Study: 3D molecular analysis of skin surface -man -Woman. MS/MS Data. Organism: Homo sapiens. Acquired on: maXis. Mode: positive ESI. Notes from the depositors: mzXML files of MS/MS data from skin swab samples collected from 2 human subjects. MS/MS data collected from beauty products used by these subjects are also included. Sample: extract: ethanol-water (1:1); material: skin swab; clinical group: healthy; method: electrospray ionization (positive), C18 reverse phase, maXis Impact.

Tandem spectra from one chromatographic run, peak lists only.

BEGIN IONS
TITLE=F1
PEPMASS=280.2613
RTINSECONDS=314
97.104 19
109.102 19
111.121 37
124.073 22
136.038 11
149.021 22
191.137 25
193.087 17
212.262 27
217.164 22
241.077 21
250.245 25
261.042 24
261.225 19
265.188 26
278.192 26
278.247 7
280.258 100
END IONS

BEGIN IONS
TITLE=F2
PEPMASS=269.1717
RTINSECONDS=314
113.090 32
117.935 40
126.105 35
158.993 50
165.127 50
184.058 35
212.134 45
223.126 43
231.092 52
233.152 48
247.062 64
248.146 53
249.182 30
253.181 35
267.157 100
267.200 49
267.269 48
269.169 85
END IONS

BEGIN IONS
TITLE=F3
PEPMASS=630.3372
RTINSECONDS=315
123.113 73
151.064 81
253.152 92
329.173 73
379.207 100
424.080 81
447.254 76
477.225 76
540.061 86
548.279 73
560.435 73
565.383 84
590.812 89
618.224 76
627.842 79
628.256 81
628.332 76
628.397 75
END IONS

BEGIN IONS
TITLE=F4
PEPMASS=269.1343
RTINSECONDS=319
133.086 15
150.041 20
164.163 18
213.066 15
225.042 16
230.080 15
231.056 15
233.234 16
236.243 17
238.101 17
240.108 15
246.090 17
249.150 25
254.256 15
265.767 16
266.878 17
267.156 37
269.136 100
END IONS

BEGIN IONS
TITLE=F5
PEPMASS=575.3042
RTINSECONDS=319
109.069 40
133.083 41
153.086 43
199.093 67
213.107 39
227.131 100
265.171 40
320.196 43
367.192 41
387.195 43
394.280 58
407.216 48
415.225 44
439.272 57
453.112 42
539.280 41
557.291 89
573.302 55
END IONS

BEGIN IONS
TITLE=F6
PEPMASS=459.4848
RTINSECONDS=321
108.079 9
194.243 11
209.033 9
227.128 11
228.778 11
230.246 100
231.254 19
259.119 11
265.187 10
288.932 9
315.166 9
321.219 10
356.200 11
403.846 9
411.380 11
457.251 18
457.295 10
459.487 27
END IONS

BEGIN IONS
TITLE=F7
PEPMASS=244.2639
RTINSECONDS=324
141.040 100
153.005 64
155.147 91
189.123 65
205.134 75
207.109 75
207.169 76
208.164 69
219.081 73
227.098 64
229.187 96
238.792 11
242.107 62
242.280 49
END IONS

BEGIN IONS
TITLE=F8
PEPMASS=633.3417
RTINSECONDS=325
117.069 45
143.859 58
153.088 46
209.072 50
227.155 45
346.689 45
397.225 50
399.247 58
409.223 41
427.236 55
445.231 52
467.936 45
561.226 52
569.336 50
577.321 71
615.345 50
631.335 100
631.425 44
END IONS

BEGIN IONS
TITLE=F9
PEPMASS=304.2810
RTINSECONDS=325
107.078 33
123.084 37
189.032 27
230.101 36
250.257 24
251.244 20
255.078 10
256.275 27
258.968 7
268.265 23
269.260 36
271.217 29
285.192 27
285.286 34
286.305 18
287.195 32
302.272 20
304.283 100
END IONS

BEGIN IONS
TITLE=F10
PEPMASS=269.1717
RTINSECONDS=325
97.987 29
117.028 33
143.120 59
151.081 41
188.860 55
221.050 44
225.179 25
233.170 39
239.155 48
247.118 36
247.147 46
248.121 46
251.204 58
253.802 13
267.152 100
267.239 11
267.265 21
269.169 39
END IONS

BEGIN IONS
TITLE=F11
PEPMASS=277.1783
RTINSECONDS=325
118.094 98
131.093 76
149.028 98
159.865 74
166.082 71
167.921 85
173.127 79
195.904 69
208.118 100
211.204 69
232.143 91
238.058 66
239.251 79
258.152 66
267.301 69
275.153 78
275.172 76
275.257 76
END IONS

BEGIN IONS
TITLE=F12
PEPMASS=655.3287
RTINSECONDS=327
143.108 47
157.104 59
159.973 54
193.007 42
217.079 42
223.138 42
259.096 39
270.169 48
326.204 40
338.159 51
530.336 45
535.302 41
551.134 55
637.311 44
652.302 73
652.384 54
653.273 42
655.333 100
END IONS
